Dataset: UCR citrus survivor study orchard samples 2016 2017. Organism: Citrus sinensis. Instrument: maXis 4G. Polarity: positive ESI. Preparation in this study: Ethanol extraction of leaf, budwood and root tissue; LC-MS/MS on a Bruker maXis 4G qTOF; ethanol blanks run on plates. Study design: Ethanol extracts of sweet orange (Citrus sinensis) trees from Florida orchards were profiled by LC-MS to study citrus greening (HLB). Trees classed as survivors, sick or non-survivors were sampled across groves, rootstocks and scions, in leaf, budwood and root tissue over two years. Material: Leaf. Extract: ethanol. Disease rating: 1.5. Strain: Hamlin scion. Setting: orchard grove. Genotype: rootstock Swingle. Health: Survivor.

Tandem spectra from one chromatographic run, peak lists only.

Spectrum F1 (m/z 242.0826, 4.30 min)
121.106 | 6
126.027 | 9
130.998 | 8
141.068 | 9
161.084 | 11
172.070 | 9
177.049 | 8
189.058 | 17
199.998 | 8
201.059 | 8
219.076 | 9
224.066 | 7
226.181 | 44
227.048 | 18
229.081 | 15
234.956 | 8
236.211 | 9
242.084 | 100

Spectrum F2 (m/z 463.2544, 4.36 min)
127.042 | 22
133.100 | 12
161.135 | 16
179.142 | 19
197.157 | 8
237.146 | 32
239.160 | 8
241.113 | 8
253.113 | 9
263.165 | 8
271.123 | 37
289.135 | 11
305.174 | 21
323.186 | 51
324.187 | 8
341.197 | 100
342.199 | 17
359.206 | 20

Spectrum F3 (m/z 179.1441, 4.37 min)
85.066 | 4
93.068 | 7
95.084 | 5
97.064 | 6
119.047 | 5
119.087 | 14
130.077 | 7
133.103 | 4
134.942 | 6
135.048 | 7
135.116 | 12
152.956 | 5
161.132 | 12
174.987 | 10
175.992 | 5
179.145 | 100

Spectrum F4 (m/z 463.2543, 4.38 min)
121.098 | 15
127.037 | 13
151.076 | 40
167.108 | 13
171.087 | 13
179.144 | 13
197.150 | 12
209.153 | 12
237.145 | 15
289.131 | 12
305.183 | 20
323.179 | 34
341.198 | 100
342.201 | 21
359.206 | 16
381.866 | 14
417.054 | 22
449.222 | 12

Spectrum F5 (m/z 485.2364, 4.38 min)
121.066 | 8
180.024 | 9
231.055 | 8
243.109 | 8
247.074 | 8
259.099 | 18
271.134 | 9
279.070 | 8
303.149 | 9
311.990 | 8
320.936 | 10
381.189 | 13
399.197 | 65
400.200 | 31
411.075 | 10
428.856 | 14
440.791 | 10
485.236 | 100

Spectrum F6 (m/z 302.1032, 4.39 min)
198.937 | 3
212.074 | 4
213.079 | 4
221.165 | 3
226.050 | 5
229.084 | 3
233.057 | 3
239.066 | 3
241.073 | 22
244.061 | 7
259.107 | 4
269.070 | 19
270.071 | 6
272.056 | 6
278.935 | 3
287.081 | 28
288.081 | 4
302.105 | 100

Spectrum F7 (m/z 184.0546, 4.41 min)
97.064 | 33
97.972 | 53
113.963 | 69
113.987 | 29
131.974 | 27
141.959 | 26
142.983 | 40
152.032 | 26
159.976 | 26
161.038 | 51
161.201 | 34
163.970 | 46
167.108 | 34
170.043 | 100
172.964 | 27
178.978 | 48
179.048 | 90
179.091 | 37

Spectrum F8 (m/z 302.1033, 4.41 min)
113.064 | 14
150.013 | 15
152.111 | 13
183.080 | 15
187.093 | 13
198.055 | 14
201.014 | 13
229.086 | 13
232.109 | 15
241.078 | 55
244.061 | 14
259.098 | 58
261.934 | 15
269.068 | 52
281.069 | 26
286.953 | 16
287.083 | 100
300.278 | 25

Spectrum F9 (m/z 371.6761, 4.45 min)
187.087 | 7
218.063 | 5
220.103 | 6
229.090 | 6
281.050 | 5
292.124 | 8
326.659 | 7
327.652 | 16
328.153 | 9
340.659 | 13
341.158 | 10
341.667 | 5
342.159 | 5
348.678 | 5
349.669 | 19
349.974 | 5
354.169 | 5
371.678 | 100

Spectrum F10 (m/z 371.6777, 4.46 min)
129.057 | 5
178.067 | 4
202.097 | 4
222.093 | 4
242.104 | 7
267.902 | 4
297.076 | 5
303.029 | 4
327.158 | 9
327.663 | 6
328.152 | 5
329.652 | 4
331.049 | 6
349.671 | 16
350.173 | 5
354.165 | 6
359.874 | 4
371.678 | 100

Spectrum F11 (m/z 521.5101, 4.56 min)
135.112 | 16
160.992 | 22
169.126 | 21
186.986 | 22
189.023 | 16
249.789 | 17
265.082 | 27
330.886 | 16
406.019 | 16
411.136 | 19
414.108 | 18
432.828 | 17
447.844 | 33
468.838 | 17
498.498 | 59
500.510 | 18
507.498 | 100
507.993 | 19

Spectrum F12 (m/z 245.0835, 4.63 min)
127.066 | 16
131.056 | 15
147.047 | 18
155.059 | 10
159.045 | 10
163.108 | 12
174.069 | 22
175.015 | 16
177.058 | 11
182.192 | 17
184.969 | 18
189.058 | 48
192.036 | 11
219.077 | 19
227.115 | 11
229.089 | 43
239.939 | 23
245.083 | 100

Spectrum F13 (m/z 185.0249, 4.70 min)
84.964 | 14
123.078 | 16
128.060 | 9
134.978 | 10
143.030 | 9
158.070 | 8
160.965 | 11
161.041 | 40
161.101 | 9
161.959 | 12
170.041 | 100
170.112 | 9
171.050 | 9
171.123 | 11
172.967 | 18
174.975 | 14
179.045 | 36
181.045 | 18

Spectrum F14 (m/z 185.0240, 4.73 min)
113.060 | 7
133.980 | 35
142.958 | 10
142.984 | 36
150.024 | 16
152.032 | 13
156.973 | 6
160.971 | 7
160.991 | 11
161.038 | 100
167.091 | 9
170.044 | 64
179.052 | 29

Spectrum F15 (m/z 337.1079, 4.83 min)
97.104 | 9
143.115 | 10
167.001 | 10
174.148 | 14
198.097 | 9
209.090 | 10
224.088 | 10
229.077 | 12
244.054 | 10
276.909 | 10
282.095 | 83
290.124 | 13
293.093 | 9
294.104 | 35
305.111 | 17
312.933 | 11
314.123 | 10
337.104 | 100

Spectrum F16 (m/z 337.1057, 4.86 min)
177.055 | 8
179.054 | 8
193.056 | 10
195.042 | 15
213.043 | 7
216.091 | 7
224.074 | 7
248.082 | 7
260.092 | 8
282.097 | 30
283.100 | 12
285.093 | 13
291.105 | 15
308.925 | 10
312.931 | 8
314.931 | 7
329.181 | 8
337.106 | 100

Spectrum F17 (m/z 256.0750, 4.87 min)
150.061 | 28
167.153 | 42
173.062 | 24
189.056 | 35
195.140 | 38
198.918 | 26
199.093 | 34
205.042 | 25
215.037 | 44
217.044 | 35
218.031 | 48
226.071 | 27
229.050 | 100
233.053 | 27
236.033 | 37
244.034 | 36
249.125 | 25
252.928 | 34

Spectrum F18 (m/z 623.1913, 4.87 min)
246.922 | 3
247.935 | 3
250.177 | 8
251.197 | 3
312.109 | 3
365.072 | 5
367.068 | 5
371.067 | 4
383.942 | 3
386.081 | 3
395.032 | 4
395.111 | 100
396.117 | 24
396.972 | 3
401.123 | 3
483.174 | 3
506.133 | 4
540.000 | 3

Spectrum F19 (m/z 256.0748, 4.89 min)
163.077 | 25
173.060 | 32
179.045 | 24
199.028 | 23
205.045 | 29
213.040 | 40
215.075 | 24
216.085 | 37
217.090 | 35
222.035 | 23
226.005 | 22
227.073 | 35
229.049 | 100
232.924 | 20
235.950 | 22
237.052 | 35
244.075 | 20
252.958 | 39

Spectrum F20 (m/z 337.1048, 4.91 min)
84.964 | 47
162.913 | 43
173.099 | 77
177.053 | 64
213.056 | 42
223.088 | 60
229.087 | 91
253.121 | 62
272.057 | 42
275.080 | 49
276.895 | 51
280.025 | 57
286.028 | 53
293.020 | 72
294.916 | 68
312.936 | 45
315.064 | 42
335.063 | 100

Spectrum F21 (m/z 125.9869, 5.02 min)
84.960 | 100
116.970 | 10
116.985 | 8
120.979 | 8

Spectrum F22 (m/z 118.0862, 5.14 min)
106.992 | 7
118.087 | 100

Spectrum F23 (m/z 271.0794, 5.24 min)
187.075 | 17
193.998 | 18
199.040 | 18
201.035 | 17
214.047 | 17
224.031 | 17
224.758 | 16
229.087 | 40
233.041 | 100
235.993 | 16
238.991 | 18
242.047 | 59
251.038 | 65
252.061 | 47
257.068 | 33
260.310 | 17
267.947 | 16
271.077 | 26

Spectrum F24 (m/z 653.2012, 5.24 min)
395.075 | 21
396.073 | 2
410.095 | 6
425.120 | 100
426.058 | 2
426.125 | 20
440.122 | 2
466.146 | 3
536.159 | 3

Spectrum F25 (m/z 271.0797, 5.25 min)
102.090 | 29
162.070 | 29
166.867 | 42
188.094 | 37
190.105 | 29
197.095 | 29
204.012 | 30
229.087 | 37
233.041 | 76
234.048 | 39
236.013 | 59
241.054 | 40
243.056 | 32
243.223 | 32
251.043 | 87
252.061 | 100
253.046 | 37
269.074 | 43

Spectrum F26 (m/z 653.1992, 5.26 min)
395.033 | 4
395.074 | 22
396.072 | 6
397.097 | 3
403.137 | 2
410.094 | 7
411.102 | 3
425.122 | 100
426.077 | 2
426.126 | 22
427.125 | 5
536.652 | 3
609.932 | 2

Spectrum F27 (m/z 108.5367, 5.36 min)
83.523 | 14
86.992 | 10
87.003 | 12
87.499 | 14
87.600 | 4
97.516 | 9
98.513 | 100

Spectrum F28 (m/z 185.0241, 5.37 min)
117.136 | 7
133.978 | 8
141.071 | 6
142.985 | 16
145.067 | 8
152.026 | 7
157.071 | 7
158.113 | 6
160.975 | 8
161.035 | 29
161.968 | 7
164.048 | 6
170.043 | 100
171.044 | 6
179.049 | 85
180.018 | 6
180.055 | 12
182.054 | 12

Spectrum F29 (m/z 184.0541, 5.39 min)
115.058 | 5
126.954 | 4
131.976 | 4
141.960 | 14
144.998 | 5
147.046 | 4
152.032 | 5
152.097 | 4
156.087 | 6
159.971 | 7
161.037 | 50
169.069 | 7
170.043 | 100
172.032 | 5
172.966 | 5
179.048 | 32
180.052 | 8
182.049 | 16

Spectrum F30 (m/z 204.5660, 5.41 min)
83.082 | 7
95.966 | 4
128.061 | 9
128.950 | 8
134.057 | 7
146.962 | 5
157.091 | 5
165.051 | 7
170.040 | 9
183.203 | 10
184.059 | 9
187.063 | 7
191.050 | 23
192.004 | 6
192.041 | 100
193.060 | 25
195.055 | 18
201.071 | 7

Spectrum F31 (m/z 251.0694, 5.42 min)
162.070 | 1
180.950 | 2
184.968 | 3
191.068 | 2
203.965 | 1
213.054 | 2
226.947 | 1
229.031 | 2
229.084 | 4
235.953 | 2
239.942 | 2
251.071 | 100

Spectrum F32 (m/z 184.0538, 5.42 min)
84.961 | 6
118.968 | 9
129.006 | 8
138.125 | 10
141.070 | 7
141.959 | 12
142.985 | 17
152.034 | 17
156.972 | 6
159.967 | 21
161.036 | 27
162.005 | 6
170.043 | 100
172.991 | 10
173.051 | 20
174.984 | 9
179.051 | 20
182.053 | 16

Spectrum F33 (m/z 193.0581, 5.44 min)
99.988 | 13
103.985 | 24
115.057 | 19
124.040 | 18
142.046 | 13
146.011 | 13
150.099 | 17
153.066 | 13
159.030 | 19
160.058 | 18
161.036 | 98
169.115 | 13
170.041 | 88
170.962 | 13
179.049 | 49
180.985 | 13
184.055 | 23
193.060 | 100

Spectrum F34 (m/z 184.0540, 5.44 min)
124.016 | 11
128.063 | 10
129.068 | 16
133.978 | 10
142.045 | 9
147.042 | 7
152.031 | 10
155.064 | 17
159.974 | 17
161.038 | 100
170.043 | 97
173.046 | 41
174.967 | 10
175.988 | 9
177.975 | 9
179.048 | 47
182.050 | 15
184.058 | 9

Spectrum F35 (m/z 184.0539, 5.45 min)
95.088 | 5
131.972 | 8
138.033 | 9
141.958 | 6
142.992 | 5
152.031 | 32
161.038 | 63
162.034 | 5
170.042 | 100
171.954 | 5
173.051 | 5
174.982 | 6
178.099 | 5
179.047 | 9
181.050 | 6
181.889 | 5
182.050 | 15
184.051 | 7

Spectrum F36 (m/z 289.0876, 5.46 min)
155.087 | 3
175.040 | 4
183.079 | 4
187.042 | 6
211.075 | 7
221.047 | 3
229.087 | 15
248.061 | 9
251.067 | 13
257.066 | 37
258.072 | 4
266.071 | 79
269.079 | 7
275.077 | 100
276.081 | 8
278.083 | 5
285.043 | 8
287.081 | 4

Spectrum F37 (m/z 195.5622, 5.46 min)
129.069 | 4
135.041 | 3
147.037 | 5
150.032 | 3
152.033 | 16
155.087 | 3
157.065 | 4
161.037 | 79
168.056 | 3
170.042 | 100
173.047 | 5
174.972 | 4
179.048 | 34
181.065 | 3
182.050 | 9
184.051 | 5
191.059 | 4
193.058 | 36

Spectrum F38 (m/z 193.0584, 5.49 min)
99.002 | 8
130.044 | 10
133.088 | 10
135.040 | 10
137.963 | 9
152.031 | 46
152.943 | 9
157.064 | 8
160.022 | 8
161.037 | 100
170.042 | 87
173.051 | 15
179.045 | 13
180.057 | 8
182.051 | 18
183.082 | 8
188.975 | 9
193.061 | 66

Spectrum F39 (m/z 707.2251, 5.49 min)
251.069 | 100
252.073 | 14
257.068 | 3
266.068 | 3
269.078 | 31
270.084 | 4
371.104 | 6
372.109 | 3
380.114 | 3
476.139 | 13
477.139 | 3
479.148 | 20
480.150 | 4

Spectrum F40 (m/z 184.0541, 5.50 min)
75.927 | 9
113.968 | 14
115.979 | 5
135.011 | 6
149.090 | 5
152.034 | 18
159.970 | 11
161.035 | 100
162.815 | 6
165.106 | 6
170.043 | 59
172.183 | 6
179.049 | 37
179.852 | 5
181.038 | 6
182.049 | 9
182.140 | 5
184.056 | 10

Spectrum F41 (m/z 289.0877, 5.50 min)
161.037 | 8
175.041 | 5
187.037 | 7
202.034 | 6
211.084 | 5
214.054 | 5
229.086 | 41
248.066 | 7
251.069 | 22
257.064 | 26
257.101 | 7
266.041 | 7
266.074 | 95
266.745 | 6
269.075 | 10
275.076 | 100
276.078 | 18
285.044 | 7

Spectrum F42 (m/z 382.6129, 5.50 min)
146.032 | 15
175.037 | 40
178.050 | 14
229.087 | 21
248.070 | 14
257.068 | 100
266.072 | 99
268.066 | 15
271.099 | 17
275.084 | 45
285.043 | 29
303.057 | 88
355.672 | 15
371.104 | 98
372.111 | 17
375.959 | 17
380.113 | 48
381.011 | 22

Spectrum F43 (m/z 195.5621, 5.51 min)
135.047 | 13
152.028 | 18
152.192 | 10
153.035 | 15
161.042 | 42
170.043 | 35
173.047 | 15
174.975 | 28
179.049 | 51
182.023 | 12
182.052 | 29
183.967 | 21
184.056 | 49
184.084 | 15
191.058 | 13
193.025 | 14
193.059 | 100
194.028 | 13

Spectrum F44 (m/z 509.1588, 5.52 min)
109.101 | 9
120.053 | 10
251.068 | 71
269.081 | 10
270.080 | 9
281.079 | 100
282.092 | 26
299.087 | 42
303.370 | 13
323.057 | 10
371.837 | 9
375.827 | 10
396.184 | 9
408.070 | 12
431.298 | 9
438.679 | 10
446.016 | 9
446.856 | 15

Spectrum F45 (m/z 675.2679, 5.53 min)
185.890 | 4
457.191 | 4
458.205 | 6
472.169 | 7
533.212 | 4
548.308 | 4
555.189 | 4
556.199 | 5
557.204 | 5
573.235 | 17
574.249 | 8
575.246 | 8
601.229 | 4
609.238 | 4
633.257 | 35
634.258 | 31
635.247 | 10
675.264 | 100

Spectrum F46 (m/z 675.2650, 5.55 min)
229.086 | 14
472.172 | 30
489.872 | 11
496.823 | 9
499.193 | 11
500.162 | 12
502.181 | 8
547.261 | 11
573.233 | 51
574.241 | 52
575.232 | 14
601.234 | 22
633.251 | 100
634.262 | 37
635.249 | 15
636.269 | 9
672.317 | 15
675.269 | 92

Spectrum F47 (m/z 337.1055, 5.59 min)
101.044 | 6
101.097 | 7
130.028 | 6
160.041 | 14
161.045 | 5
195.052 | 6
239.870 | 6
243.056 | 5
245.116 | 8
250.946 | 6
259.092 | 6
273.282 | 9
279.048 | 6
300.986 | 6
312.927 | 7
323.765 | 9
335.207 | 7
337.108 | 100

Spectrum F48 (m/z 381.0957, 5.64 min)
213.058 | 10
229.084 | 7
240.128 | 6
269.070 | 6
288.891 | 6
301.096 | 7
313.143 | 14
328.909 | 7
339.898 | 6
339.951 | 12
342.925 | 9
350.898 | 6
369.387 | 9
370.093 | 7
377.005 | 6
379.202 | 9
379.250 | 9
381.098 | 100

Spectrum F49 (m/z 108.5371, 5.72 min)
86.023 | 52
87.005 | 100
97.990 | 40
99.948 | 32
106.942 | 23

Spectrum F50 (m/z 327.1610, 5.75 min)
165.076 | 12
186.040 | 11
213.055 | 13
225.098 | 12
227.058 | 10
239.071 | 21
240.075 | 10
241.125 | 15
243.096 | 10
269.923 | 11
271.090 | 27
281.118 | 14
285.114 | 18
295.125 | 15
302.095 | 20
317.087 | 12
318.095 | 15
327.163 | 100

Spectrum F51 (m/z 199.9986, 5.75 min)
155.089 | 19
157.961 | 22
161.021 | 22
167.037 | 22
168.958 | 29
171.083 | 35
175.971 | 44
176.017 | 38
176.978 | 44
181.991 | 24
185.046 | 65
187.063 | 22
190.827 | 25
192.999 | 28
194.053 | 52
195.057 | 19
197.057 | 100
199.996 | 80

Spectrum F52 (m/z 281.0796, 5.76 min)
95.088 | 5
157.045 | 5
184.945 | 4
196.115 | 4
220.135 | 6
228.033 | 4
231.063 | 5
235.205 | 4
240.128 | 4
241.255 | 4
247.021 | 5
251.065 | 5
257.063 | 5
267.085 | 8
269.915 | 4
279.060 | 3
279.322 | 3
281.081 | 100

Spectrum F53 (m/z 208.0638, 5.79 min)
125.986 | 16
141.071 | 8
144.001 | 11
156.027 | 7
162.008 | 11
176.046 | 7
176.215 | 9
177.044 | 10
181.068 | 8
184.970 | 13
185.048 | 100
185.214 | 8
194.056 | 55
197.049 | 9
198.039 | 11
199.042 | 8
200.052 | 13
208.064 | 28

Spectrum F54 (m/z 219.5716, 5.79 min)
109.096 | 10
115.994 | 10
148.090 | 8
159.073 | 10
160.123 | 10
170.033 | 11
172.057 | 14
173.141 | 9
186.051 | 9
189.055 | 10
190.966 | 9
194.046 | 15
197.057 | 38
207.046 | 100
208.058 | 10
215.050 | 10
217.064 | 10
218.063 | 19

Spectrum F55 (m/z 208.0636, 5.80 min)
84.959 | 17
115.058 | 12
128.953 | 13
131.135 | 13
143.992 | 18
153.042 | 13
155.041 | 17
176.043 | 12
183.092 | 19
184.972 | 14
185.049 | 91
193.056 | 13
194.053 | 100
196.012 | 12
197.088 | 12
200.044 | 11
201.049 | 12
208.063 | 13

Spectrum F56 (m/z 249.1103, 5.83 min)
84.958 | 6
116.936 | 4
184.974 | 10
188.109 | 5
191.122 | 7
191.940 | 5
200.925 | 7
202.980 | 9
203.001 | 7
206.097 | 7
211.172 | 5
227.043 | 7
229.082 | 6
231.167 | 4
245.006 | 8
246.079 | 8
247.143 | 6
249.111 | 100

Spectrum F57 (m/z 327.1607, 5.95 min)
172.085 | 10
175.040 | 12
187.081 | 10
199.082 | 12
220.074 | 10
227.068 | 10
239.068 | 25
242.056 | 12
245.081 | 15
255.064 | 13
259.121 | 10
268.120 | 10
271.095 | 23
285.116 | 40
286.128 | 12
297.111 | 17
299.938 | 10
327.163 | 100

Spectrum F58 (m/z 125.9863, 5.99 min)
84.960 | 100
102.972 | 16
125.988 | 6

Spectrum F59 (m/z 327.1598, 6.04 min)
123.022 | 7
167.138 | 9
193.048 | 8
217.086 | 7
217.191 | 7
239.072 | 28
241.049 | 8
253.092 | 10
259.051 | 9
268.016 | 9
268.949 | 7
271.098 | 15
284.916 | 7
285.107 | 19
292.082 | 7
297.113 | 27
325.290 | 8
327.163 | 100

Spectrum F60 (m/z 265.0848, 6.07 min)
119.076 | 4
133.047 | 4
135.078 | 10
146.045 | 4
162.106 | 5
165.052 | 5
183.078 | 4
191.023 | 4
214.034 | 4
218.940 | 4
222.270 | 5
227.099 | 8
239.939 | 4
245.099 | 4
254.095 | 4
255.063 | 5
259.100 | 4
265.086 | 100

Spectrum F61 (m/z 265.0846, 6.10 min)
74.930 | 9
114.065 | 11
119.083 | 7
132.041 | 9
135.080 | 20
169.057 | 7
170.967 | 7
177.051 | 15
196.111 | 8
198.958 | 8
203.071 | 7
224.076 | 12
236.054 | 9
245.054 | 8
245.081 | 11
245.102 | 10
254.105 | 20
265.087 | 100

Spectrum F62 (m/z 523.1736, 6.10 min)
259.093 | 6
265.084 | 100
266.088 | 11
278.062 | 3
281.080 | 19
284.010 | 4
296.083 | 4
299.066 | 3
299.090 | 8
394.204 | 3
401.113 | 7
407.113 | 3
416.115 | 5
498.488 | 6
507.502 | 10
516.494 | 3
521.165 | 4
521.530 | 3

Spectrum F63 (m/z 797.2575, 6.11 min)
259.096 | 3
281.079 | 100
282.082 | 16
283.083 | 2
296.081 | 2
299.089 | 29
300.094 | 6
416.122 | 3
536.163 | 5
536.663 | 3
539.168 | 33
540.172 | 9

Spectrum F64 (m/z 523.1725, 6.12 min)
203.070 | 12
259.096 | 18
261.108 | 11
265.082 | 100
266.090 | 11
267.101 | 18
278.073 | 14
281.079 | 54
287.086 | 11
296.079 | 12
333.064 | 21
401.115 | 13
402.344 | 12
407.112 | 15
416.118 | 43
498.492 | 22
507.498 | 22
521.160 | 12

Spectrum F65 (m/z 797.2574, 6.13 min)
281.079 | 100
282.082 | 12
283.088 | 2
299.090 | 30
300.092 | 3
322.106 | 2
536.162 | 4
539.169 | 36
540.171 | 11

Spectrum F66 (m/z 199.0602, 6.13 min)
106.991 | 8
114.974 | 9
156.960 | 21
158.032 | 13
159.037 | 11
167.037 | 37
172.040 | 9
174.973 | 68
175.967 | 10
176.042 | 100
176.981 | 18
185.026 | 9
185.047 | 44
188.052 | 16
192.985 | 19
194.050 | 14
194.984 | 9
197.057 | 34

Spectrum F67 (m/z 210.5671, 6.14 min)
142.987 | 8
149.028 | 13
157.052 | 7
159.035 | 7
167.037 | 20
176.043 | 82
184.014 | 8
185.047 | 100
185.204 | 8
186.911 | 12
186.974 | 7
187.013 | 8
188.052 | 16
194.053 | 64
197.058 | 16
199.060 | 13
206.060 | 10
208.063 | 43

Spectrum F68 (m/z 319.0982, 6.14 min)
143.087 | 16
149.025 | 13
187.085 | 15
208.071 | 13
230.929 | 16
241.090 | 12
259.095 | 70
272.053 | 18
278.073 | 16
281.079 | 66
287.081 | 34
290.051 | 17
296.083 | 75
299.081 | 24
305.086 | 100
312.965 | 13
315.057 | 28
317.095 | 17

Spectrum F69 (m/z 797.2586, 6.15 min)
201.767 | 5
281.014 | 4
281.080 | 100
282.075 | 18
299.086 | 17
301.075 | 5
400.034 | 4
452.760 | 4
470.822 | 5
476.871 | 4
538.996 | 5
539.167 | 44
540.176 | 10
656.604 | 4
687.882 | 5
739.667 | 6
764.388 | 4
774.587 | 4

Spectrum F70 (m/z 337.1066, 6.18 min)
149.132 | 5
153.072 | 5
190.960 | 6
201.017 | 10
230.996 | 5
237.024 | 8
241.090 | 6
276.905 | 10
299.062 | 9
308.869 | 6
308.908 | 7
310.073 | 10
310.921 | 7
312.919 | 23
318.927 | 10
326.920 | 7
328.857 | 6
337.108 | 100

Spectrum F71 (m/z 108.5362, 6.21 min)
86.122 | 22
87.003 | 100
96.010 | 83
100.949 | 37
104.030 | 35

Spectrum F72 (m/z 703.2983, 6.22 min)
483.162 | 5
497.183 | 14
498.184 | 7
499.190 | 4
537.302 | 7
538.310 | 6
556.202 | 5
630.243 | 5
631.237 | 4
657.260 | 10
658.259 | 17
659.266 | 9
674.253 | 5
685.283 | 5
699.361 | 18
700.362 | 50
701.362 | 22
703.296 | 100

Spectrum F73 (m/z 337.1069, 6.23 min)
95.085 | 12
125.015 | 20
151.111 | 9
194.043 | 10
195.056 | 10
206.889 | 13
212.916 | 14
273.890 | 11
276.111 | 15
276.914 | 11
281.901 | 16
290.241 | 14
308.933 | 14
311.916 | 17
312.934 | 23
314.018 | 10
335.258 | 47
337.103 | 100

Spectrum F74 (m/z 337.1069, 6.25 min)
91.052 | 12
117.074 | 15
125.016 | 100
127.013 | 15
163.033 | 12
194.056 | 18
195.058 | 7
199.062 | 8
203.023 | 8
227.096 | 8
248.899 | 10
251.072 | 11
275.061 | 8
310.136 | 9
314.916 | 9
315.106 | 9
335.219 | 8
335.409 | 8
